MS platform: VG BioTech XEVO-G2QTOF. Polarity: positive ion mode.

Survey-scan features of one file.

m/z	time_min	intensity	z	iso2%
113.017	10.49	3.6e2	-	-
223.990	10.49	6.7e2	-	-
223.984	10.49	5.5e2	-	-
156.990	10.50	3.7e2	-	-
112.519	10.51	4.4e2	-	-
140.996	10.52	3.8e2	-	-
227.201	10.52	8.8e2	-	-
111.520	10.52	3.5e2	-	-
184.983	10.53	7.1e2	-	-
90.509	10.53	5.6e2	-	-
184.990	10.54	5.9e2	-	-
141.987	10.54	5.4e2	-	-
110.021	10.55	3.9e2	-	-
178.988	10.56	3.6e2	-	-
111.521	10.56	5.1e2	-	-
182.963	10.57	4.4e2	-	-
284.912	10.57	3.4e2	-	-
140.995	10.58	4.0e2	-	-
90.508	10.59	6.4e2	-	-
178.992	10.59	4.8e2	-	-
223.989	10.59	6.9e2	-	-
91.506	10.59	3.3e2	-	-
186.983	10.60	3.4e2	-	-
184.986	10.60	8.4e2	-	-
182.964	10.62	4.1e2	1	-
353.272	10.62	3.6e2	-	-
112.520	10.62	5.1e2	-	-
156.991	10.63	3.9e2	-	-
111.522	10.63	3.9e2	-	-
186.981	10.64	5.2e2	-	-
313.283	10.64	4.0e2	-	-
140.997	10.64	4.3e2	-	-
182.965	10.64	3.5e2	-	-
186.983	10.66	3.3e2	-	-
284.914	10.66	4.1e2	-	-
141.984	10.67	6.1e2	-	-
111.521	10.67	4.3e2	-	-
140.995	10.68	3.8e2	-	-
182.960	10.69	4.8e2	-	-
141.984	10.70	4.1e2	-	-
279.093	10.72	4.0e2	-	-
195.993	10.72	3.8e2	-	-
314.279	10.73	4.1e2	-	-
261.221	10.73	8.1e2	-	-
110.019	10.74	4.3e2	-	-
223.986	10.75	3.5e2	-	-
195.995	10.75	3.3e2	-	-
314.272	10.75	4.1e2	-	-
314.278	10.75	3.4e2	-	-
111.117	10.80	6.5e2	-	-
199.172	10.80	5.1e2	-	-
368.427	10.81	7.1e2	-	-
282.281	10.81	3.5e2	-	-
341.260	10.83	3.4e2	-	-
421.353	10.83	4.1e2	-	-
422.386	10.84	3.7e2	-	-
482.408	10.84	3.5e2	-	-
283.260	10.85	6.0e2	-	-
279.094	10.85	5.8e2	-	-
282.280	10.85	5.6e2	-	-
313.276	10.85	5.2e2	-	-
510.429	10.85	3.9e2	-	-
510.445	10.85	3.4e2	-	-
223.992	10.86	3.8e2	-	-
378.357	10.86	5.4e2	-	-
377.319	10.87	3.2e2	-	-
259.168	10.87	3.7e2	-	-
333.294	10.87	3.2e2	-	-
422.384	10.87	8.9e2	1	-
614.492	10.87	6.7e2	-	-
613.485	10.87	3.3e2	-	-
658.520	10.87	3.9e2	-	-
644.494	10.87	6.8e2	1	-
190.958	10.87	4.2e2	-	-
465.384	10.87	3.8e2	-	-
600.470	10.88	9.0e2	-	-
556.442	10.88	5.2e2	-	-
554.469	10.88	4.4e2	-	-
144.981	10.88	4.4e2	-	-
466.415	10.88	8.0e2	-	-
510.441	10.88	7.2e2	1	-
282.278	10.89	6.7e2	-	-
621.399	10.89	5.1e2	-	-
112.018	10.89	3.4e2	-	-
615.490	10.89	3.4e2	-	-
279.094	10.89	8.2e2	1	-
378.358	10.89	5.7e2	1	-
527.438	10.89	3.8e2	-	-
557.447	10.89	3.8e2	-	-
584.474	10.89	6.2e2	-	-
591.382	10.89	4.5e2	-	-
539.422	10.89	3.6e2	-	-
259.170	10.90	4.5e2	-	-
336.331	10.90	4.1e2	-	-
509.408	10.90	3.4e2	-	-
540.449	10.90	8.8e2	-	-
533.346	10.90	5.9e2	-	-
658.529	10.90	3.3e2	-	-
282.280	10.90	7.4e2	-	-
577.377	10.90	5.7e2	-	-
